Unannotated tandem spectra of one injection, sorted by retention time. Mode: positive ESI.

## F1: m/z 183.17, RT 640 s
mass/charge  I(rel) %
57.00  17
57.74  3
58.12  3
59.99  26
61.93  4
72.06  3
73.01  10
73.49  4
77.18  3
91.04  9
95.15  6
95.18  5
98.07  6
99.14  4
101.06  27
103.53  3
106.76  3
110.71  3
114.08  100
119.09  89
123.20  6
127.05  4
129.09  5
132.11  22
142.10  17
142.12  49
155.14  11
160.13  5
173.54  8
183.19  5

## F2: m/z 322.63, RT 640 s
mass/charge  I(rel) %
69.14  1
72.15  23
81.15  1
86.18  5
109.21  1
173.54  1
196.40  3
210.43  18
211.43  2
236.47  1
304.49  2
322.52  3
322.63  100

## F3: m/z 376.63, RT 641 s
mass/charge  I(rel) %
69.10  1
81.15  2
97.16  2
105.07  1
107.19  2
121.22  1
171.27  5
173.54  6
209.34  4
275.45  3
292.49  5
293.48  7
302.49  14
303.49  2
334.40  1
335.52  2
336.66  1
340.14  1
355.80  1
358.60  1
358.67  2
376.59  4
376.63  100
376.69  17

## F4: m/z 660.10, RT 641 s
mass/charge  I(rel) %
78.40  1
79.47  1
81.60  1
98.10  2
107.54  2
112.02  1
118.13  1
149.19  2
151.15  1
170.29  3
173.54  8
187.33  2
196.40  4
210.14  2
226.37  3
226.64  1
231.75  1
237.46  2
253.49  2
261.44  2
311.57  12
312.57  2
435.16  1
466.92  2
497.89  32
498.89  12
546.23  2
550.02  1
660.10  100

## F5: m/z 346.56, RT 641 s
mass/charge  I(rel) %
61.99  4
75.97  4
81.15  16
97.20  15
101.01  5
109.17  19
111.15  14
113.17  14
124.12  5
125.22  18
127.20  18
127.24  42
137.20  100
155.22  60
155.26  44
173.25  68
173.54  21
254.13  6
315.49  54
316.50  14
346.62  44
346.65  42

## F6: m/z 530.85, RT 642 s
mass/charge  I(rel) %
99.18  3
173.54  10
176.26  7
179.32  3
202.26  4
209.36  3
217.31  6
218.34  10
220.29  11
234.36  6
251.45  3
262.38  100
263.38  17
277.49  11
351.60  34
369.63  3
530.85  81

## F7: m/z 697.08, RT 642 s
mass/charge  I(rel) %
80.45  3
84.72  3
85.83  3
87.35  2
99.06  2
115.14  2
121.11  2
124.01  2
125.22  3
131.25  3
165.10  3
173.54  22
173.55  4
196.40  12
206.32  6
296.59  8
311.57  5
312.57  3
322.63  8
364.61  3
403.36  3
425.35  3
428.61  12
500.83  3
509.78  22
510.78  8
534.91  15
535.91  10
697.08  100

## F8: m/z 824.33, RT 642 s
mass/charge  I(rel) %
91.70  3
91.71  4
91.87  1
91.99  1
114.04  2
134.84  2
156.33  2
156.38  3
170.29  4
173.54  11
185.68  2
187.33  3
194.60  2
196.40  11
226.37  4
241.07  2
261.44  3
261.75  2
269.60  3
313.58  20
314.59  5
325.56  4
347.18  3
465.78  14
499.91  38
500.91  26
533.39  3
631.06  9
662.12  28
663.13  23
715.72  3
766.06  3
793.28  5
824.34  100

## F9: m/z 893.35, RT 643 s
mass/charge  I(rel) %
104.90  3
125.22  9
137.18  7
151.23  6
156.45  6
173.54  37
189.30  26
196.40  7
219.42  6
227.35  41
228.36  8
228.63  6
235.62  6
245.38  63
246.39  12
292.26  6
309.55  7
363.59  52
364.59  30
479.81  9
515.82  20
516.83  14
528.68  6
533.85  100
534.86  69
653.08  6
717.21  12

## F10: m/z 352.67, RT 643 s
mass/charge  I(rel) %
72.15  12
81.15  14
84.16  23
86.18  12
89.00  5
95.18  13
109.21  16
125.22  14
139.25  36
173.30  13
173.54  40
195.29  15
209.36  14
250.50  23
317.53  12
334.64  57
335.55  20
352.67  100

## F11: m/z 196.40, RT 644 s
mass/charge  I(rel) %
55.11  14
56.11  4
67.12  6
69.14  9
73.01  38
81.15  7
83.17  7
91.04  22
95.18  8
114.08  100
132.11  15
155.14  15
173.54  6
196.40  46

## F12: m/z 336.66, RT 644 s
mass/charge  I(rel) %
69.14  2
81.15  3
83.17  2
86.18  7
95.18  4
97.20  2
109.21  3
151.25  2
173.54  4
196.40  100
197.40  6
210.39  11
210.43  14
236.47  4
296.59  4
336.55  3
336.66  99

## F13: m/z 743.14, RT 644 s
mass/charge  I(rel) %
85.19  3
95.18  12
105.17  3
123.20  21
124.21  3
128.16  2
137.18  3
141.23  8
146.85  3
151.23  10
169.25  6
173.55  3
187.28  16
196.40  6
243.36  46
244.37  7
313.58  44
314.59  11
316.96  2
327.58  2
348.67  3
481.83  100
482.83  43
499.86  5
539.82  3
613.17  2
743.14  2

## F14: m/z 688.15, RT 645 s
mass/charge  I(rel) %
81.15  2
99.18  2
100.53  2
113.21  2
121.22  2
135.25  2
137.18  83
138.19  4
173.54  28
196.40  3
210.43  2
251.45  5
296.59  3
314.59  2
328.58  4
387.62  27
388.63  5
405.65  15
406.66  3
419.68  21
420.69  6
526.93  4
688.08  6
688.15  100

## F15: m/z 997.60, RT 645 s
mass/charge  I(rel) %
102.87  6
102.90  8
110.51  7
110.95  8
110.96  9
129.48  7
137.61  9
137.65  8
142.01  9
156.26  12
173.52  8
173.54  100
173.55  25
174.28  10
174.29  50
175.29  12
179.81  8
230.62  11
235.75  10
276.48  10
312.63  11
313.58  28
314.59  14
448.45  13
495.02  12
584.02  14
601.04  19
602.05  16
625.51  11
655.14  21
673.18  33
674.18  63
835.39  25
836.40  64
997.61  74

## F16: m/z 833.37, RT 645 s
mass/charge  I(rel) %
97.06  5
102.13  7
119.10  7
122.13  8
131.59  8
147.19  7
148.94  8
152.19  8
156.26  13
160.85  9
173.54  84
173.55  31
173.76  9
174.28  43
179.35  9
186.37  9
187.32  9
196.40  9
237.46  12
296.59  12
299.36  16
311.57  46
312.57  16
315.64  11
329.60  17
356.42  11
599.02  14
662.82  13
671.15  30
672.16  34
775.16  12
833.37  100

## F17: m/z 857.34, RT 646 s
mass/charge  I(rel) %
125.22  9
127.26  7
129.22  7
146.85  11
146.86  11
173.54  14
187.26  8
189.30  15
196.98  9
210.43  14
224.75  9
227.35  36
228.36  10
229.16  9
245.38  45
246.39  13
251.73  11
256.19  11
271.50  10
276.13  8
296.59  10
309.55  14
327.58  34
328.58  11
378.85  9
412.16  13
479.81  17
480.81  13
497.84  100
498.84  95
507.68  12
531.52  9
532.93  15
533.93  12
686.34  10
857.36  18

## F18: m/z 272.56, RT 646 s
mass/charge  I(rel) %
57.13  23
62.12  19
63.26  5
68.73  6
70.21  7
71.16  11
76.42  6
79.13  5
87.92  8
123.16  6
157.84  6
173.54  19
231.48  12
243.63  7
254.50  13
264.95  6
272.43  9
272.51  7
272.56  100

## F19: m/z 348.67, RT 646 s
mass/charge  I(rel) %
70.13  32
173.54  5
306.62  2
331.64  1
348.63  1
348.67  100

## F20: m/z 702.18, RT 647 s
mass/charge  I(rel) %
95.18  2
111.19  2
121.22  3
129.22  3
137.18  65
138.19  3
152.21  3
173.54  5
173.55  5
203.33  6
210.43  4
239.47  2
251.45  3
279.51  2
313.58  21
387.62  11
388.63  2
405.65  16
406.66  4
415.68  13
416.69  2
420.68  2
433.71  15
434.71  5
441.80  18
532.13  2
539.82  2
668.04  2
702.12  4
702.18  100

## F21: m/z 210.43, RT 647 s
mass/charge  I(rel) %
55.11  30
57.96  4
59.95  4
67.12  6
69.14  15
69.95  4
73.49  4
81.15  6
83.17  9
86.20  4
95.18  10
97.06  9
109.21  7
109.61  4
115.09  27
125.26  5
129.08  37
138.12  5
146.17  5
146.84  6
146.85  5
146.86  4
147.11  10
161.13  4
165.86  5
169.30  5
170.15  7
170.94  4
173.54  6
205.73  4
210.36  6
210.43  100

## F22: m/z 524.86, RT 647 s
mass/charge  I(rel) %
81.15  5
95.18  5
109.21  5
123.24  3
141.27  4
173.55  3
207.42  4
217.41  5
235.44  5
253.47  5
327.58  100
328.58  31
508.77  6

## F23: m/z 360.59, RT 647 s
mass/charge  I(rel) %
81.15  12
95.18  21
97.16  34
97.20  12
101.12  3
123.20  100
125.22  21
129.15  10
141.23  90
151.23  40
163.20  5
169.25  15
173.54  16
187.28  9
205.17  4
262.94  3
311.49  16
325.52  12
329.52  29
342.66  9
343.55  13
360.65  90
360.68  4

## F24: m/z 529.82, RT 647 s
mass/charge  I(rel) %
173.54  10
176.26  7
202.26  3
217.31  5
218.34  9
220.29  10
234.36  5
262.38  100
529.82  73

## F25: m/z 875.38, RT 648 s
mass/charge  I(rel) %
97.88  2
102.54  2
121.59  3
134.76  3
134.89  3
142.03  3
157.55  3
163.33  3
173.54  49
219.66  3
220.35  48
221.36  4
228.23  4
238.38  7
281.89  4
285.27  4
294.46  7
303.44  4
312.49  22
313.49  7
313.58  22
314.59  9
506.19  5
533.93  4
550.96  100
551.96  94
713.17  37
714.17  55
875.38  24

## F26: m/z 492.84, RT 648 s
mass/charge  I(rel) %
81.15  4
85.11  6
95.18  4
97.20  4
102.16  4
109.21  3
113.14  6
131.16  5
140.15  2
155.19  8
173.22  7
173.54  11
173.55  4
254.54  3
266.55  7
284.58  62
285.58  9
302.60  54
303.61  10
308.60  6
326.63  13
327.63  3
344.66  11
367.67  9
368.68  4
404.46  2
421.90  2
438.76  4
456.78  10
457.75  2
457.79  4
474.81  17
475.82  4
492.75  4
492.84  100
492.90  2

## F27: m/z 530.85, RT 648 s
mass/charge  I(rel) %
114.20  3
173.54  4
176.26  5
202.26  3
217.31  6
218.34  8
220.29  10
234.36  5
262.38  100
263.38  17
277.49  3
351.60  7
530.85  82

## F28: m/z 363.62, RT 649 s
mass/charge  I(rel) %
69.14  28
71.16  13
81.15  27
83.17  30
95.18  32
97.20  22
109.21  22
127.24  22
133.23  13
155.26  19
173.55  12
245.47  17
263.50  26
281.53  17
363.57  100
363.62  32
363.67  5
363.70  6

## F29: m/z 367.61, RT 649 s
mass/charge  I(rel) %
72.15  2
81.15  2
101.16  3
109.21  2
121.22  2
173.53  2
173.53  2
173.54  8
173.55  7
173.55  2
182.98  1
190.22  1
201.22  1
236.95  1
259.52  1
268.49  3
304.22  1
327.40  16
331.52  2
333.54  2
345.09  1
349.67  2
367.57  4
367.61  100
367.70  4
367.75  5

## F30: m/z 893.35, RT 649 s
mass/charge  I(rel) %
110.71  8
125.22  12
138.00  9
141.15  9
146.80  12
146.84  13
146.85  17
146.86  9
148.81  9
171.27  15
173.55  15
189.30  16
208.88  12
225.61  11
227.35  52
242.62  12
245.38  79
259.99  11
269.44  13
309.55  12
313.58  18
336.53  13
363.59  38
364.59  19
480.82  12
515.82  21
516.83  18
533.85  87
534.86  100
717.22  16
732.24  18
893.46  39

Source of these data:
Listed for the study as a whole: Synechococcus, environmental samples
Instrument: Orbitrap ID-X
Preparation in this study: Solid-phase extraction (PPL) of marine DOM and algal extracts; LC-MS/MS on Orbitrap ID-X, positive mode, data-dependent MS2.
Sample: method: Orbitrap ID-X, positive mode, MS2; extract: PPL solid-phase extraction; material: algal extract
Study: DOM Interlab-LCMS 2021 - lab13
